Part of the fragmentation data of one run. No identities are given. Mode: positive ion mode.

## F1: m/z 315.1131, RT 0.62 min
203.051:6.8 153.054:17.5 150.064:5.2 149.058:100.0 105.032:19.2

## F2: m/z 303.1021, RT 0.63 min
303.100:28.9 203.050:100.0 185.042:8.8 177.006:5.1 158.995:4.2 143.030:5.4 141.051:17.8

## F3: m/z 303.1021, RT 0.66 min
303.103:100.0 203.051:49.8 174.967:7.9 141.053:5.2 139.038:15.0

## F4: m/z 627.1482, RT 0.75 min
624.027:20.8 542.004:2.1 466.097:2.0 465.098:10.1 304.051:16.0 303.046:100.0 301.066:2.7

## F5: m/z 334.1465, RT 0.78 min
165.042:3.1 164.040:5.1 163.036:8.6 150.060:7.4 149.058:100.0 145.053:2.9 138.062:3.5 137.057:33.6 135.041:4.3 106.036:2.7 105.032:26.5 97.028:5.4 85.030:4.6

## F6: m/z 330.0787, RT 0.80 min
164.040:6.0 163.037:100.0 149.057:21.6 145.026:14.4 135.042:15.5 133.026:2.5 117.032:4.6 105.033:6.2

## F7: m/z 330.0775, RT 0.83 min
164.041:4.5 163.037:100.0 149.057:28.7 145.026:12.3 135.043:12.5 117.031:3.3 105.032:6.3

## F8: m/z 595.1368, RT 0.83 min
427.097:14.9 425.085:13.8 410.097:8.2 409.085:26.0 307.071:8.3 301.067:17.1 299.050:12.0 289.065:21.2 288.055:12.0 287.052:61.6 283.058:13.2 275.052:42.0 272.060:8.3 271.057:57.6 269.038:6.9 259.060:15.1 257.042:9.9 248.061:12.5 247.057:53.4 233.042:18.1 191.033:7.3 167.032:10.1 163.037:84.7 139.037:65.3 135.041:10.4 128.039:7.4 127.037:100.0 123.044:14.0

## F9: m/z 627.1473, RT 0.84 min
625.032:3.4 624.024:31.5 623.030:3.6 541.998:3.0 466.105:2.9 465.099:10.6 317.117:7.9 305.054:3.0 304.049:16.5 303.047:100.0 301.067:4.6

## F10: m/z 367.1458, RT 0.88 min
365.133:8.1 349.128:8.7 332.112:26.8 276.121:13.3 258.109:18.8 252.975:10.7 234.976:8.6 230.083:10.7 229.095:40.8 218.065:18.1 203.048:9.8 189.072:27.2 188.069:100.0 184.076:8.8 183.087:10.5 172.057:12.9 170.059:17.1 168.079:13.4 159.094:7.5 158.086:7.7 156.078:29.9 147.062:20.7 146.058:67.7 145.078:7.4 144.079:58.5 143.075:7.5 132.079:41.0 130.063:31.8

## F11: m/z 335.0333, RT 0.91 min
273.026:4.7 256.013:3.1 242.999:2.9 238.008:4.0 237.002:5.6 185.017:8.0 173.003:7.1 164.039:10.6 163.037:100.0 150.060:5.6 149.057:8.8 146.031:3.0 145.026:22.0 136.049:2.7 135.041:16.0 117.032:11.1

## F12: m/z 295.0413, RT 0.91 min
164.041:8.0 163.037:100.0 145.026:17.1 136.044:2.0 135.042:29.6 117.033:9.8 89.039:2.9

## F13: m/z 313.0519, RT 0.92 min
164.040:8.6 163.037:100.0 149.058:4.3 145.026:17.4 136.044:2.4 135.042:26.3 117.032:7.7 105.031:2.5 89.038:2.3

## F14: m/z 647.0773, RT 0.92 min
435.053:2.1 387.020:2.1 369.007:5.8 350.997:2.2 338.984:3.0 337.102:2.2 337.033:2.2 336.037:17.6 335.034:100.0 295.013:3.5 273.022:2.2 255.015:2.9 237.005:2.1 203.027:5.0 186.020:10.7 185.019:89.5 174.006:2.7 173.003:53.7 165.044:4.6 164.041:19.6 163.037:95.0 153.018:2.4 145.027:2.5 135.042:3.2

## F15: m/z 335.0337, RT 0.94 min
255.017:5.3 188.068:12.1 173.003:9.9 164.040:19.0 163.037:100.0 150.059:5.4 149.055:4.0 146.058:5.9 145.024:16.8 137.057:3.3 136.042:3.6 135.042:34.8 117.033:5.0 105.030:5.2 89.037:5.5

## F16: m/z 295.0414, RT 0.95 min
164.040:5.8 163.037:100.0 146.030:2.8 145.026:20.6 136.047:2.5 135.042:27.4 117.032:8.9

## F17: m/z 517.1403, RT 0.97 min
206.099:4.7 205.095:27.1 189.072:12.3 188.069:100.0 159.090:3.4 146.059:12.0 144.078:2.2

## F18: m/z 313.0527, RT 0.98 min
164.041:8.5 163.038:100.0 149.058:9.7 145.027:18.1 136.046:3.3 135.043:25.0 117.032:7.8 105.032:3.8

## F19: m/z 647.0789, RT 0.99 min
369.014:2.8 337.102:12.0 337.029:2.9 336.039:18.3 335.035:100.0 321.059:2.5 315.028:2.2 303.047:3.6 295.010:2.3 287.053:6.1 203.033:2.3 186.022:6.7 185.019:87.1 174.011:3.1 173.004:58.9 165.044:4.9 164.041:14.2 163.038:83.1 153.014:3.7 145.024:2.2 135.043:2.6

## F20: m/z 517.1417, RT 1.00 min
206.097:5.5 205.094:25.1 203.050:3.8 189.073:11.4 188.069:100.0 163.038:6.1 159.089:4.3 146.058:11.3 144.080:3.3 132.082:2.1

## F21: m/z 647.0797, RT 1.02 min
369.017:6.1 349.023:2.4 338.104:4.1 337.101:17.5 337.041:5.0 336.039:17.1 335.035:100.0 303.054:6.1 295.012:3.3 287.049:6.2 203.029:3.7 186.023:4.8 185.020:89.3 184.990:4.5 173.005:49.0 164.040:11.4 163.038:72.7 153.019:2.8

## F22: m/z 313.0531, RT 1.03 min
165.045:2.1 164.041:8.0 163.038:100.0 149.058:12.3 145.027:15.3 136.044:2.3 135.043:26.5 117.033:6.0 105.033:4.3

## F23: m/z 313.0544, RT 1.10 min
164.041:10.9 163.038:100.0 149.060:15.0 145.029:13.8 136.044:2.2 135.043:23.1 133.027:2.1 117.031:3.5 105.033:6.6 89.040:3.2

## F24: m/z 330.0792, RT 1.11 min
237.002:2.1 164.042:8.8 163.038:100.0 149.059:24.0 145.028:14.1 135.044:16.6 117.033:3.1 105.032:5.1

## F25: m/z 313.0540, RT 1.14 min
164.042:4.7 163.038:100.0 149.060:24.8 145.030:13.6 137.060:2.2 135.044:22.9 133.026:2.2 117.033:9.5 107.049:2.6 105.031:8.0

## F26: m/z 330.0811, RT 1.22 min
164.040:9.0 163.039:100.0 163.009:5.6 149.060:58.0 147.047:2.8 145.024:8.0 135.043:16.2 117.034:5.7 105.033:15.6

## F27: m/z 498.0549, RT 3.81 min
495.274:12.3 455.029:2.9 447.028:2.6 419.025:4.5 396.033:7.3 395.028:46.4 392.992:5.5 378.018:3.1 377.019:25.4 359.009:7.2 340.993:3.6 325.033:19.3 324.020:3.5 305.057:2.6 304.055:22.9 303.051:100.0 302.995:2.7 199.020:3.1

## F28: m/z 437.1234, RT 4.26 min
395.111:9.6 343.079:5.2 317.067:5.0 285.075:5.7 274.076:11.8 273.076:100.0 255.065:3.8 243.066:7.9 229.135:3.9 207.064:3.3 192.038:12.2 191.033:84.3 179.071:3.2 165.055:3.6 154.019:3.5 153.020:47.6 147.044:35.0 123.044:20.2 121.026:4.2 119.055:3.7

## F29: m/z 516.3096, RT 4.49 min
497.260:100.0 353.233:46.0 337.103:34.1

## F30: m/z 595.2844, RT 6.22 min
337.268:6.4 336.264:28.5 335.260:100.0 287.055:20.9 261.217:4.7 135.117:3.9 95.085:4.3

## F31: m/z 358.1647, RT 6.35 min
358.167:13.3 335.193:24.6 317.179:16.3 311.065:23.7 293.053:21.7 277.139:27.8 237.060:10.1 237.032:9.1 233.034:6.9 228.058:24.4 227.019:6.7 221.032:7.0 219.017:10.6 195.019:8.6 191.024:15.9 189.007:17.3 177.008:12.9 170.997:11.4 167.023:25.3 158.997:13.3 156.037:100.0 149.012:50.3 147.032:25.2 131.001:35.7 128.022:7.0 116.987:8.1 112.992:7.9 98.975:13.0

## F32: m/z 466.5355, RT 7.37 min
466.536:100.0 303.053:10.7

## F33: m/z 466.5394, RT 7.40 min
466.536:100.0 242.286:5.1

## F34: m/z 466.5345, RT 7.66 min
466.535:100.0 464.303:10.2 463.301:6.3 338.278:4.6 337.278:4.1 303.052:3.0 183.041:2.7 155.008:2.6 98.983:4.6

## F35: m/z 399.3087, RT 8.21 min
399.309:100.0 338.212:4.7 337.203:18.3 311.293:3.9 231.077:3.0

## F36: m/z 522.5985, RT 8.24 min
522.599:100.0 184.077:3.5

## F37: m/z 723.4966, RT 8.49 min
723.499:67.9 721.482:11.8 601.516:8.5 600.502:5.9 599.501:39.0 598.489:36.5 597.487:68.4 596.480:9.8 595.474:12.1 577.513:7.4 576.512:9.0 575.505:32.9 467.264:9.0 443.262:4.1 263.238:6.3 183.043:5.1 167.008:6.2 155.015:4.0 148.997:100.0 95.085:6.3

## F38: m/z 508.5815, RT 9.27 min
508.582:100.0 256.298:4.9

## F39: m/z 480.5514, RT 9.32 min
480.552:100.0 478.534:14.1

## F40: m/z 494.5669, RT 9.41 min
494.567:100.0 492.555:24.6 242.282:3.6

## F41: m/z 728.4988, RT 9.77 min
728.498:62.6 726.510:11.0 725.502:37.5 724.498:10.3 604.541:18.4 603.534:45.6 602.519:14.6 601.519:47.9 601.434:5.6 600.507:48.0 599.502:100.0 598.488:13.0 578.513:5.4 577.514:19.9 576.507:9.3 339.293:7.5 337.272:18.0 337.105:17.8 265.255:5.8 263.238:12.6 183.044:9.4 163.147:5.4 151.151:5.7 151.003:5.0 148.998:52.3 123.114:5.8 109.102:8.2 95.085:5.0

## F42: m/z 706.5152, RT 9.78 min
703.627:2.1 579.520:4.1 578.520:27.1 577.513:100.0 576.507:20.9 575.505:12.0 339.287:4.5 338.281:2.3 337.278:2.2 315.282:2.8 314.280:5.3 313.274:3.1 265.245:3.0 264.238:2.8 263.236:3.0 239.241:2.2 184.046:2.1 183.043:7.0 155.010:2.5 123.116:2.7 110.105:2.1 109.103:5.0 108.085:3.2 95.088:4.1 85.101:2.1

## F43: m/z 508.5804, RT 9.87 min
508.582:100.0 270.317:2.9

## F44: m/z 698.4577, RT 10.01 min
698.451:5.1 599.505:4.4 577.512:4.2 576.507:31.9 575.504:100.0 574.490:5.5 573.489:12.6 337.274:4.7 313.274:8.3 263.238:7.0 245.225:2.3 239.238:7.0 183.042:8.6 155.009:2.3 137.132:2.2 123.117:3.5 109.101:4.1 95.086:4.7

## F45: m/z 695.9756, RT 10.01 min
600.503:6.4 599.504:13.3 597.489:3.2 595.471:2.4 576.504:2.1 575.505:100.0 574.494:10.5 573.489:27.4 337.274:7.5 335.259:3.4 313.274:12.8 263.238:7.0 261.223:4.1 245.228:2.7 239.238:6.4 183.043:9.0 163.148:2.1 155.008:2.8 149.132:2.9 135.118:3.1 133.101:2.9 123.115:2.9 121.101:3.4 109.101:5.0 107.086:2.0 95.085:6.8 81.071:2.0

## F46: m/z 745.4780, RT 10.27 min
745.476:89.4 743.468:7.3 621.481:15.6 620.474:25.5 619.471:62.5 604.539:7.2 603.535:32.1 602.537:4.9 601.522:10.5 600.503:5.6 599.501:17.6 598.495:11.5 597.488:25.4 576.506:18.4 575.503:42.7 573.490:5.3 468.260:5.2 467.253:10.6 465.240:11.4 337.275:6.4 310.307:4.2 263.237:8.9 195.003:17.0 183.040:6.3 167.008:6.6 148.997:100.0 123.117:4.9 95.085:5.7

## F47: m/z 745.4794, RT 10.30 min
745.477:100.0 743.468:8.1 623.501:5.9 621.484:15.1 620.475:28.0 619.470:69.1 604.536:13.0 603.537:28.5 601.517:15.5 600.501:6.4 599.502:16.4 598.493:9.7 597.488:26.0 577.518:5.4 576.510:14.1 575.504:41.8 573.489:6.4 467.256:12.4 465.239:8.2 337.272:7.6 310.313:7.2 301.208:4.4 263.238:5.2 195.002:21.4 167.008:7.6 148.998:97.3 123.115:4.9 95.086:6.2

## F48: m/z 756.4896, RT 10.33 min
756.492:72.7 734.504:2.6 733.995:2.9 733.489:4.2 649.420:3.5 630.547:2.6 629.554:5.9 576.508:19.1 575.507:75.7 574.489:6.3 573.489:14.4 533.326:2.8 475.294:3.6 417.251:3.2 359.202:2.1 339.167:5.1 338.179:2.9 337.276:2.9 337.167:18.9 335.158:3.5 313.272:4.6 263.239:4.7 239.238:4.9 185.076:5.2 184.074:100.0 183.043:4.3 109.102:2.5 87.045:2.9

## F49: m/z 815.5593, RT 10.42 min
815.560:100.0 745.489:6.9 737.503:5.9 603.530:8.0 597.488:5.9 576.503:12.4 575.503:24.0 563.388:4.9 505.333:4.8 447.293:6.5 337.276:4.7 215.145:4.9 185.071:4.8 184.076:12.9 183.045:4.9 118.086:6.4 116.075:6.0

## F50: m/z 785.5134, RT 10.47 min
785.515:45.2 765.498:2.1 603.539:5.8 602.522:2.5 601.522:5.8 599.498:7.0 598.493:9.5 597.490:20.5 576.504:2.5 575.501:14.2 533.327:2.3 475.285:2.5 417.248:2.2 263.236:2.1 185.077:6.2 184.074:100.0

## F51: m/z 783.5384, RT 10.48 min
762.503:2.2 649.405:2.4 601.518:6.0 599.500:7.4 598.490:12.8 597.487:21.3 576.508:7.1 575.503:12.1 533.337:3.1 475.285:3.1 417.244:3.3 185.077:5.8 184.074:100.0 183.042:2.6 125.001:3.1 121.101:2.6 87.044:2.2

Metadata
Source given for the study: food metagenome
Acquired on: maXis
Preparation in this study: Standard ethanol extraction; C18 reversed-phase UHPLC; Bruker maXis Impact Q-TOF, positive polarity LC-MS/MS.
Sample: material: grapes; method: C18 RP-UHPLC, positive mode LC-MS/MS, Bruker maXis Impact; extract: ethanol
Title: GFOP - Food - Plate2 fruit vegetable
